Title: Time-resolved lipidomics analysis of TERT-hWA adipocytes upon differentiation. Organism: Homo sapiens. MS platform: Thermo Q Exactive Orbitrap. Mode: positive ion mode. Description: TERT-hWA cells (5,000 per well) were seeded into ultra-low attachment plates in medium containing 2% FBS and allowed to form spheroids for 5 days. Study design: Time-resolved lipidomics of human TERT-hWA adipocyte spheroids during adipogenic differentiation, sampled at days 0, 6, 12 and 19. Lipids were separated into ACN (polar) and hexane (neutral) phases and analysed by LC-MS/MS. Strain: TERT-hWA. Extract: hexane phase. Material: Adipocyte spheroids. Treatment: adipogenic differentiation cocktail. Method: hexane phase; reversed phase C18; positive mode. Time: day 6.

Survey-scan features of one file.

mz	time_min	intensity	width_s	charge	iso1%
539.164	29.55	3.8e4	34	-	-
291.157	29.59	4.6e4	58	-	-
477.906	29.59	4.2e4	16	-	-
293.869	29.64	5.4e4	61	-	-
374.327	29.64	4.9e4	56	-	-
585.376	29.64	4.5e4	34	-	-
701.256	29.64	4.2e4	48	-	-
395.357	29.68	1.2e5	979	-	-
468.816	29.68	8.1e4	717	-	-
493.895	29.68	5.1e4	37	-	-
399.348	29.68	4.4e4	29	-	-
410.940	29.68	4.1e4	53	-	-
279.194	29.73	4.5e4	19	-	-
265.180	29.77	1.0e5	744	-	-
497.398	29.77	8.0e4	448	-	-
290.953	29.77	5.5e4	56	-	-
361.856	29.77	5.1e4	180	-	-
272.259	29.81	6.2e4	708	-	-
369.189	29.81	5.1e4	72	-	-
281.843	29.81	5.0e4	21	-	-
391.108	29.86	8.3e4	606	-	-
519.361	29.86	4.6e4	53	-	-
465.378	29.90	6.1e4	305	-	-
341.094	29.90	5.0e4	42	-	-
371.101	29.90	4.3e4	26	-	-
454.293	29.90	4.1e4	29	-	-
264.254	29.95	2.0e5	1008	-	-
371.885	29.95	5.8e4	220	-	-
304.300	29.95	5.0e4	111	-	-
497.831	29.95	4.9e4	24	-	-
305.172	29.95	4.8e4	154	-	-
606.788	29.95	4.6e4	64	-	-
342.869	29.99	2.2e5	725	-	-
281.137	29.99	5.9e4	523	-	-
577.540	29.99	5.1e4	56	-	-
751.563	29.99	5.0e4	61	-	-
425.366	30.04	1.2e5	905	-	-
357.919	30.04	7.5e4	432	-	-
470.334	30.04	6.3e4	117	-	-
341.194	30.04	4.0e4	26	-	-
317.195	30.04	4.0e4	13	-	-
387.136	30.04	3.9e4	21	-	-
398.888	30.08	1.7e5	453	-	-
291.194	30.08	4.7e4	19	-	-
363.311	30.08	4.6e4	24	-	-
303.985	30.08	4.2e4	24	-	-
538.145	30.08	4.2e4	21	-	-
280.176	30.08	4.1e4	48	-	-
274.165	30.12	6.0e4	149	-	-
377.269	30.12	5.4e4	32	-	-
736.544	30.12	4.1e4	16	-	-
332.332	30.17	4.9e4	101	-	-
488.396	30.17	4.3e4	42	-	-
281.165	30.21	1.2e5	636	-	-
329.158	30.21	8.1e4	609	-	-
279.194	30.21	5.4e4	29	-	-
458.844	30.21	4.6e4	42	-	-
330.264	30.21	4.2e4	19	-	-
536.804	30.26	6.8e4	239	-	-
483.866	30.26	5.3e4	72	-	-
343.173	30.26	4.9e4	156	-	-
832.242	30.26	4.7e4	32	-	-
290.160	30.30	5.2e4	16	-	-
251.001	30.34	1.7e5	622	-	-
283.152	30.34	9.5e4	604	-	-
644.495	30.34	8.1e4	950	-	-
406.786	30.34	6.3e4	40	-	-
351.912	30.34	6.1e4	56	-	-
309.131	30.34	5.7e4	56	-	-
390.856	30.34	4.1e4	19	-	-
402.358	30.39	5.1e4	34	-	-
464.293	30.39	4.7e4	29	-	-
349.060	30.43	1.2e5	284	-	-
524.835	30.43	6.1e4	427	-	-
551.853	30.43	5.2e4	13	-	-
466.876	30.48	1.5e5	456	-	-
554.177	30.48	9.2e4	942	-	-
437.346	30.48	6.6e4	233	-	-
352.234	30.48	5.7e4	278	-	-
477.906	30.48	4.9e4	35	-	-
325.293	30.48	4.8e4	56	-	-
702.537	30.48	4.7e4	58	-	-
701.256	30.48	4.6e4	21	-	-
273.942	30.48	4.2e4	27	-	-
274.189	30.52	6.5e4	432	-	-
421.889	30.52	4.4e4	16	-	-
592.822	30.52	4.4e4	32	-	-
351.330	30.57	8.0e4	955	-	-
429.844	30.57	6.9e4	598	-	-
252.181	30.57	6.1e4	601	-	-
493.445	30.57	4.5e4	40	-	-
761.222	30.57	4.4e4	24	-	-
552.198	30.61	9.5e4	1167	-	-
276.879	30.61	8.9e4	717	-	-
311.295	30.61	5.2e4	93	-	-
751.563	30.65	5.1e4	82	-	-
369.298	30.65	4.0e4	24	-	-
400.828	30.70	9.2e4	717	-	-
327.142	30.70	8.0e4	585	-	-
454.294	30.70	5.3e4	37	-	-
377.269	30.70	4.5e4	29	-	-
364.234	30.70	4.3e4	48	-	-
752.792	30.70	4.0e4	32	-	-
463.132	30.74	5.9e4	395	-	-
585.376	30.74	5.2e4	37	-	-
327.179	30.74	5.1e4	37	-	-
293.173	30.79	1.0e5	604	-	-
402.825	30.79	9.5e4	709	-	-
363.311	30.79	5.2e4	66	-	-
317.136	30.79	5.0e4	133	-	-
402.358	30.79	4.8e4	58	-	-
271.116	30.83	1.1e5	606	-	-
439.873	30.83	7.3e4	212	-	-
272.223	30.83	5.0e4	64	-	-
274.882	30.88	1.3e5	719	-	-
538.801	30.88	6.6e4	268	-	-
283.176	30.88	6.0e4	292	-	-
485.360	30.88	5.5e4	284	-	-
257.211	30.88	4.4e4	24	-	-
304.176	30.92	5.3e4	141	-	-
470.247	30.96	8.6e4	876	-	-
429.262	30.96	8.0e4	657	-	-
385.776	30.96	7.5e4	122	-	-
478.927	30.96	5.5e4	167	-	-
385.184	30.96	5.0e4	56	-	-
560.522	31.01	5.7e4	119	-	-
281.211	31.01	5.0e4	56	-	-
309.131	31.01	4.3e4	29	-	-
257.100	31.05	6.6e4	609	-	-
289.178	31.05	6.0e4	604	-	-
355.282	31.05	5.3e4	133	-	-
297.169	31.05	5.2e4	146	-	-
315.150	31.05	4.8e4	21	-	-
577.539	31.05	4.3e4	40	-	-
301.901	31.10	1.2e5	719	-	-
251.127	31.10	9.9e4	665	-	-
349.237	31.10	5.3e4	162	-	-
369.189	31.10	5.1e4	45	-	-
536.861	31.10	4.7e4	13	-	-
368.265	31.10	4.7e4	45	-	-
421.889	31.10	4.5e4	19	-	-
333.000	31.14	8.0e4	606	-	-
606.788	31.14	6.0e4	96	-	-
298.246	31.14	4.9e4	50	-	-
594.603	31.14	4.7e4	34	-	-
287.147	31.14	4.4e4	16	-	-
291.194	31.14	4.2e4	21	-	-
313.366	31.19	1.5e5	1269	-	-
343.173	31.19	5.4e4	40	-	-
300.217	31.19	5.0e4	19	-	-
267.269	31.19	4.9e4	40	-	-
377.269	31.19	4.7e4	48	-	-
896.798	31.19	4.6e4	19	-	-
400.298	31.23	9.6e4	422	-	-
604.791	31.23	6.4e4	159	-	-
381.341	31.23	6.1e4	647	-	-
336.202	31.23	5.6e4	101	-	-
310.200	31.23	4.8e4	13	-	-
299.147	31.27	1.2e5	601	-	-
686.440	31.27	1.0e5	255	-	-
279.194	31.27	4.9e4	93	-	-
553.199	31.27	4.8e4	88	-	-
386.919	31.27	4.6e4	13	-	-
592.821	31.27	4.5e4	32	-	-
280.176	31.27	4.1e4	19	-	-
369.888	31.32	1.7e5	722	-	-
361.856	31.32	4.8e4	45	-	-
330.264	31.32	4.7e4	24	-	-
256.264	31.36	1.3e5	958	-	-
332.332	31.36	5.4e4	82	-	-
257.175	31.36	4.7e4	11	-	-
442.303	31.41	9.7e4	294	-	-
468.873	31.41	5.7e4	249	-	-
316.212	31.41	5.5e4	85	-	-
488.396	31.41	4.9e4	24	-	-
761.221	31.41	4.9e4	35	-	-
350.988	31.45	1.7e5	609	-	-
478.179	31.45	7.3e4	655	-	-
400.885	31.45	6.5e4	368	-	-
356.389	31.45	5.0e4	40	-	-
385.236	31.50	8.0e4	604	-	-
425.907	31.50	7.6e4	435	-	-
352.983	31.50	7.5e4	609	-	-
480.159	31.50	6.4e4	577	-	-
348.991	31.54	1.9e5	609	-	-
261.110	31.54	1.3e5	620	-	-
309.168	31.54	6.3e4	278	-	-
378.901	31.54	5.8e4	35	-	-
385.183	31.54	4.1e4	19	-	-
559.518	31.58	1.5e5	260	-	-
314.196	31.58	1.4e5	727	-	-
267.158	31.58	1.1e5	617	-	-
267.121	31.58	1.0e5	601	-	-
325.163	31.58	6.9e4	552	-	-
561.882	31.58	4.6e4	74	-	-
546.915	31.58	4.2e4	19	-	-
272.150	31.63	1.2e5	787	-	-
319.285	31.63	5.9e4	544	-	-
290.953	31.63	5.1e4	24	-	-
464.293	31.63	4.9e4	82	-	-
